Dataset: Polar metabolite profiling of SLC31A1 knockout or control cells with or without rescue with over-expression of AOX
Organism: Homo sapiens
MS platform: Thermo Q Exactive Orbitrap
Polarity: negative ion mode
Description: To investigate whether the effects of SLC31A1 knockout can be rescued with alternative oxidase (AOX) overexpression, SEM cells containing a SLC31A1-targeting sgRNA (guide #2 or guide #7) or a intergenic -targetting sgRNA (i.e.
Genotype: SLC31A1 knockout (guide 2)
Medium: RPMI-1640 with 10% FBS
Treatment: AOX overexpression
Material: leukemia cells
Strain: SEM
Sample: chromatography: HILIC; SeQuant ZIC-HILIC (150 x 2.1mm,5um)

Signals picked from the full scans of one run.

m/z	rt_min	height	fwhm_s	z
89.024	5.61	1.4e7	27	1
177.041	5.68	3.8e6	19	-
257.963	5.71	1.9e6	6	-
257.959	5.73	1.9e6	3	-
153.993	5.73	3.3e6	22	-
130.087	5.73	2.6e6	46	-
190.036	5.73	1.9e6	37	-
142.999	5.76	2.1e6	12	-
394.754	5.76	1.8e6	6	-
233.030	5.78	2.5e6	24	-
89.024	5.81	1.5e7	10	-
395.000	5.81	2.7e6	58	-
106.996	5.81	1.8e6	18	-
173.009	5.83	3.5e6	16	-
112.988	5.83	1.8e6	28	-
812.925	5.83	1.7e6	13	-
147.030	5.83	1.7e6	43	-
191.020	5.85	2.0e6	40	-
129.019	5.88	6.3e6	38	-
99.009	5.88	2.6e6	31	-
111.009	5.88	2.1e6	52	-
181.992	5.93	4.2e6	90	-
138.002	5.93	3.6e6	81	-
142.999	5.93	2.7e6	22	-
427.941	5.95	2.2e6	62	-
89.024	6.03	1.4e7	25	-
153.993	6.03	2.1e6	6	-
153.992	6.08	2.6e6	12	-
426.938	6.10	1.2e7	34	-
394.987	6.22	3.2e6	13	-
395.174	6.27	1.9e6	6	1
123.999	6.30	2.7e6	24	-
394.924	6.34	4.9e6	20	1
394.897	6.34	1.8e6	9	-
138.986	6.35	7.3e7	25	-
395.036	6.42	1.7e6	18	-
87.885	6.42	4.1e6	9	-
153.992	6.42	2.3e6	13	-
794.940	6.42	2.1e6	71	-
395.021	6.44	4.3e6	21	-
395.176	6.45	1.8e6	5	1
394.897	6.47	1.7e6	7	-
153.992	6.47	1.9e6	16	-
123.999	6.60	2.0e6	36	-
128.035	6.82	1.8e7	21	-
89.024	6.84	1.5e7	18	-
119.035	6.84	1.2e7	22	-
366.987	6.84	3.0e6	20	-
586.993	6.86	3.9e6	10	-
75.009	6.87	1.3e7	15	-
391.033	6.89	4.8e6	14	1
364.992	6.91	3.6e7	20	1
362.994	6.92	6.8e6	30	-
383.047	6.92	3.6e6	19	1
233.030	6.92	2.2e6	41	-
172.025	6.94	4.6e6	22	-
115.004	6.94	3.7e6	21	-
129.019	6.99	1.2e7	34	-
191.020	7.04	1.8e7	31	-
99.009	7.04	1.9e6	6	-
114.056	7.07	5.0e6	16	-
274.000	7.08	3.0e6	16	1
257.982	7.09	3.2e7	3	1
105.019	7.09	1.3e7	4	-
229.987	7.09	3.1e6	3	1
261.062	7.14	3.3e7	25	1
367.007	7.14	3.3e6	52	1
305.033	7.14	2.1e6	19	-
461.075	7.14	2.1e6	23	1
94.981	7.14	1.9e6	7	-
293.052	7.14	1.7e6	42	1
99.009	7.16	1.8e6	36	-
105.019	7.21	3.1e7	13	1
171.030	7.21	7.4e6	30	-
219.032	7.24	4.2e6	18	-
105.019	7.36	2.1e7	6	-
94.981	7.46	3.8e6	19	-
323.063	7.46	3.6e6	26	1
88.004	7.56	2.2e6	12	-
130.015	7.64	1.0e7	23	-
88.004	7.64	2.6e6	6	-
103.004	7.66	1.4e7	8	-
131.035	7.66	3.2e6	12	1
277.038	7.66	2.1e6	15	-
363.038	7.69	2.1e6	15	1
355.052	7.74	2.0e6	23	1
173.009	7.79	7.8e6	34	-
335.043	7.81	5.2e7	7	1
334.047	7.81	1.3e7	7	-
337.059	7.81	6.4e6	9	1
367.069	7.81	3.0e6	6	1
369.014	7.81	1.8e6	8	1
103.004	7.84	6.9e7	12	1
164.028	7.84	1.5e7	15	-
195.051	7.84	1.2e7	15	-
327.057	7.84	8.9e6	11	1
163.025	7.86	2.6e8	15	-
135.072	7.89	1.9e6	6	-
135.023	7.89	1.7e6	10	-
307.048	7.91	2.8e7	10	1
